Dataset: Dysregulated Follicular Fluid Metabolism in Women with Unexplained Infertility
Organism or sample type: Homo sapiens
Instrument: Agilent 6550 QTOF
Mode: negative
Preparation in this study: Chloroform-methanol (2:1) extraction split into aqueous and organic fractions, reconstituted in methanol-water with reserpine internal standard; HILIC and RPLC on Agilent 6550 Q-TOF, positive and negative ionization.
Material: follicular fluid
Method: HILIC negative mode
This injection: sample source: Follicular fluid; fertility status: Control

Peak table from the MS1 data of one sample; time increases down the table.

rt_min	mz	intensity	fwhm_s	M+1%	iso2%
12.11	407.150	4.1e2	22	-	-
12.13	177.018	1.0e3	57	-	-
12.13	191.018	7.2e2	9	-	-
12.13	323.013	7.1e2	16	-	-
12.13	260.021	6.9e2	12	-	-
12.13	127.040	6.7e2	57	-	-
12.13	146.024	6.5e2	25	-	-
12.13	115.919	5.8e2	39	-	-
12.13	464.299	5.3e2	22	-	-
12.13	347.222	3.5e2	11	-	-
12.16	212.996	1.1e3	22	-	-
12.16	339.010	1.1e3	11	-	-
12.16	201.801	4.9e2	18	-	-
12.16	389.077	3.5e2	15	-	-
12.16	419.074	3.3e2	9	-	-
12.18	366.995	5.1e2	10	-	-
12.18	595.271	5.0e2	45	-	-
12.18	156.935	5.0e2	25	-	-
12.18	328.983	4.6e2	9	-	-
12.18	601.287	4.1e2	31	-	-
12.19	260.996	9.8e2	27	-	-
12.19	137.023	8.7e2	35	-	-
12.19	481.307	7.7e2	12	-	-
12.19	433.014	4.8e2	6	-	-
12.21	313.012	7.2e2	22	-	-
12.21	323.001	6.8e2	8	-	-
12.21	294.996	6.7e2	24	-	-
12.21	353.023	4.5e2	11	-	-
12.21	532.300	3.8e2	13	-	-
12.21	144.043	3.2e2	25	-	-
12.25	257.000	1.2e3	26	-	-
12.25	298.992	9.5e2	22	-	-
12.25	188.995	9.2e2	17	-	-
12.25	367.001	7.2e2	21	-	-
12.25	313.003	7.2e2	8	-	-
12.25	154.868	4.7e2	46	-	-
12.25	590.347	4.5e2	9	-	-
12.25	347.102	4.2e2	30	-	-
12.25	447.015	3.7e2	13	-	-
12.25	421.229	3.6e2	21	-	-
12.26	248.973	1.2e3	7	-	-
12.26	300.016	1.1e3	32	-	-
12.26	497.292	8.7e2	33	-	-
12.26	200.009	8.7e2	24	-	-
12.26	283.262	7.4e2	30	-	-
12.26	234.004	5.4e2	19	-	-
12.26	327.182	4.1e2	29	-	-
12.26	200.040	3.5e2	11	-	-
12.28	315.006	1.1e3	17	-	-
12.28	304.999	8.4e2	7	-	-
12.28	349.010	7.4e2	18	-	-
12.28	223.023	6.7e2	17	-	-
12.28	145.060	4.8e2	22	-	-
12.28	126.904	4.1e2	12	-	-
12.30	197.003	1.1e3	7	-	-
12.30	333.008	1.0e3	14	-	-
12.30	279.000	8.4e2	19	-	-
12.30	483.142	3.6e2	13	-	-
12.30	193.996	2.8e2	16	-	-
12.31	212.998	1.2e3	43	-	-
12.31	321.013	1.0e3	25	-	-
12.31	464.301	9.5e2	32	-	-
12.31	238.993	8.0e2	12	-	-
12.31	371.006	7.0e2	6	-	-
12.31	298.858	2.9e2	11	-	-
12.35	202.994	1.2e3	42	-	-
12.35	104.995	8.0e2	49	-	-
12.35	389.008	5.3e2	16	-	-
12.35	298.106	5.2e2	15	-	-
12.35	290.088	5.0e2	26	-	-
12.36	234.991	1.2e3	55	-	-
12.36	282.994	1.1e3	10	-	-
12.36	318.997	1.1e3	27	-	-
12.36	296.996	8.7e2	14	-	-
12.36	270.983	7.7e2	15	-	-
12.36	292.995	7.4e2	25	-	-
12.36	312.994	6.8e2	8	-	-
12.36	157.861	5.9e2	29	-	-
12.36	343.001	5.1e2	23	-	-
12.36	103.000	4.8e2	16	-	-
12.36	154.001	4.5e2	14	-	-
12.36	281.248	3.7e2	34	-	-
12.36	411.002	3.6e2	6	-	-
12.38	306.999	1.2e3	32	-	-
12.38	339.005	1.1e3	31	-	-
12.38	351.003	1.1e3	44	-	-
12.38	313.165	9.1e2	85	-	-
12.38	185.003	8.7e2	26	-	-
12.38	161.001	7.3e2	15	-	-
12.38	410.149	6.4e2	95	-	-
12.38	383.004	5.9e2	23	-	-
12.38	283.138	4.7e2	12	-	-
12.38	506.322	4.6e2	29	-	-
12.38	391.004	3.8e2	15	-	-
12.40	357.000	8.7e2	50	-	-
12.40	211.000	8.5e2	14	-	-
12.40	183.029	4.1e2	10	-	-
12.44	319.001	1.2e3	8	-	-
12.44	250.996	1.0e3	21	-	-
12.44	371.004	8.5e2	7	-	-
12.44	352.997	6.9e2	12	-	-
12.44	149.003	5.6e2	13	-	-
12.44	346.091	5.5e2	19	-	-
12.44	116.923	5.3e2	24	-	-
12.44	283.134	3.7e2	13	-	-
12.44	348.655	2.7e2	11	-	-
12.45	333.013	1.2e3	36	-	-
12.45	206.987	1.1e3	7	-	-
12.45	256.996	1.0e3	41	-	-
12.45	276.992	1.0e3	8	-	-
12.45	349.001	7.9e2	12	-	-
12.45	177.039	6.3e2	18	-	-
12.45	248.022	3.5e2	9	-	-
12.45	197.895	3.2e2	11	-	-
12.45	108.023	3.0e2	6	-	-
12.45	138.020	3.0e2	12	-	-
12.47	280.998	1.1e3	29	-	-
12.47	231.930	9.3e2	28	-	-
12.47	354.653	6.0e2	32	-	-
12.47	363.007	5.5e2	22	-	-
12.47	170.016	5.2e2	23	-	-
12.47	397.206	4.9e2	17	-	-
12.47	541.261	4.8e2	13	-	-
12.47	234.914	4.2e2	16	-	-
12.49	247.024	1.3e3	28	-	-
12.49	197.002	1.2e3	11	-	-
12.49	317.000	1.2e3	26	-	-
12.49	268.993	9.6e2	46	-	-
12.49	255.005	8.6e2	10	-	-
12.49	299.014	7.4e2	7	-	-
12.49	210.980	6.2e2	11	-	-
12.49	387.008	6.2e2	6	-	-
12.49	149.006	5.5e2	7	-	-
12.49	151.873	3.4e2	19	-	-
12.49	108.991	3.3e2	12	-	-
12.49	653.068	2.6e2	13	-	-
12.50	268.998	1.0e3	7	-	-
12.50	298.995	9.5e2	39	-	-
12.50	327.183	5.5e2	9	-	-
12.50	654.274	3.6e2	25	-	-
12.50	351.657	2.8e2	11	-	-
12.52	122.975	1.0e3	117	-	-
12.52	258.994	9.7e2	8	-	-
12.52	368.999	8.7e2	25	-	-
12.52	385.154	8.4e2	10	-	-
12.52	257.067	3.8e2	10	-	-
12.55	254.987	1.2e3	15	-	-
12.55	276.988	9.4e2	10	-	-
12.55	334.997	8.2e2	14	-	-
12.55	352.654	7.3e2	40	-	-
12.55	358.994	5.7e2	11	-	-
12.55	335.038	5.2e2	8	-	-
12.55	238.052	5.1e2	9	-	-
12.55	595.271	4.4e2	28	-	-
12.57	151.001	1.3e3	18	-	-
12.57	146.024	6.5e2	49	-	-
12.57	422.072	4.8e2	11	-	-
12.57	449.095	4.0e2	9	-	-
12.59	349.005	1.1e3	17	-	-
12.59	272.991	1.0e3	26	-	-
12.59	307.002	9.6e2	22	-	-
12.59	213.782	5.1e2	21	-	-
12.59	122.024	4.9e2	30	-	-
12.59	148.986	4.6e2	12	-	-
12.59	449.067	4.0e2	11	-	-
12.59	145.010	3.9e2	7	-	-
12.60	188.996	1.0e3	41	-	-
12.60	270.998	6.7e2	10	-	-
12.60	180.032	6.5e2	26	-	-
12.60	350.655	6.1e2	41	-	-
12.60	161.004	6.0e2	26	-	-
12.64	318.995	1.0e3	13	-	-
12.64	238.990	1.0e3	10	-	-
12.64	139.002	7.9e2	31	-	-
12.64	295.000	7.4e2	9	-	-
12.64	224.761	6.9e2	20	-	-
12.64	482.133	5.5e2	28	-	-
12.64	359.010	4.0e2	7	-	-
12.66	112.985	1.2e3	21	-	-
12.66	234.988	1.1e3	10	-	-
12.66	399.221	8.6e2	14	-	-
12.66	304.991	7.1e2	7	-	-
12.66	219.005	6.4e2	23	-	-
12.66	135.002	6.2e2	11	-	-
12.66	415.007	5.3e2	24	-	-
12.66	389.077	4.2e2	12	-	-
12.66	349.106	3.9e2	12	-	-
12.66	448.725	3.3e2	13	-	-
12.68	283.000	1.1e3	24	-	-
12.68	255.230	7.3e2	44	-	-
12.69	250.996	1.1e3	15	-	-
12.69	222.763	9.9e2	35	-	-
12.69	265.009	9.4e2	51	-	-
12.69	135.970	8.3e2	17	-	-
12.69	283.137	7.1e2	15	-	-
12.69	446.726	5.9e2	16	-	-
12.69	215.782	5.8e2	22	-	-
12.69	422.075	4.7e2	15	-	-
12.73	173.002	1.2e3	28	-	-
12.73	300.996	8.6e2	21	-	-
